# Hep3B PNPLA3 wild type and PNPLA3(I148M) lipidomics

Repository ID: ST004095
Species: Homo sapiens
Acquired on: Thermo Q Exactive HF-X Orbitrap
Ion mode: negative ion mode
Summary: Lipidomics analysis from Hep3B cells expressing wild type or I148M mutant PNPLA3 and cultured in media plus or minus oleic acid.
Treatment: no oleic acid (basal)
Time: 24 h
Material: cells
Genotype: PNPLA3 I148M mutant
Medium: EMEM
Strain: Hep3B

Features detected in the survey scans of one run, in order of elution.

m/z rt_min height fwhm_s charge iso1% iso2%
839.6188 5.50 2.0e5 19 1 55 -
736.5852 5.50 1.3e5 22 - - -
207.0883 5.50 7.7e4 23 - - -
368.9614 5.50 7.3e4 24 - - -
357.2800 5.50 6.5e4 12 - - -
738.5834 5.50 4.8e4 10 - - -
348.9540 5.51 5.2e4 29 - - -
533.2919 5.94 6.2e4 7 1 29 -
622.4092 6.00 7.7e4 19 1 35 -
597.3969 6.00 7.2e4 16 - - -
596.3935 6.06 2.2e5 16 - - -
534.3566 6.08 3.1e5 8 1 30 -
735.5821 6.16 2.1e5 27 - - -
859.5879 6.20 3.1e5 16 - - -
763.6041 6.20 2.3e5 27 1 30 6
737.5804 6.20 8.3e4 17 1 48 -
861.5933 6.20 7.2e4 16 1 33 -
760.5859 6.20 4.5e4 20 1 51 -
811.5825 6.22 9.1e4 16 1 52 -
743.6358 6.22 7.2e4 22 1 27 -
743.5950 6.22 6.4e4 21 1 57 -
860.5907 6.25 2.0e5 17 - - -
742.6324 6.26 1.3e5 21 - - -
446.3766 6.26 8.2e4 10 - - -
447.3810 6.26 4.7e4 10 - - -
715.6135 6.28 9.3e4 16 1 43 34
793.6294 6.29 3.9e5 18 1 46 14
368.9615 6.29 5.1e4 17 - - -
839.6190 6.31 9.0e4 19 1 60 27
467.2143 6.32 1.1e5 8 1 34 -
581.2074 6.32 8.0e4 8 1 40 22
407.2476 6.43 6.7e4 8 1 27 -
760.5861 6.49 4.9e4 20 - - -
744.5986 6.51 4.7e4 25 - - -
685.2372 6.53 4.3e4 5 1 40 -
214.3852 6.54 3.9e4 8 - - -
747.6173 6.56 1.4e5 77 - - -
580.3987 6.68 4.1e4 16 - - -
327.2905 6.79 4.4e4 7 - - -
625.2700 6.81 7.0e4 8 1 47 -
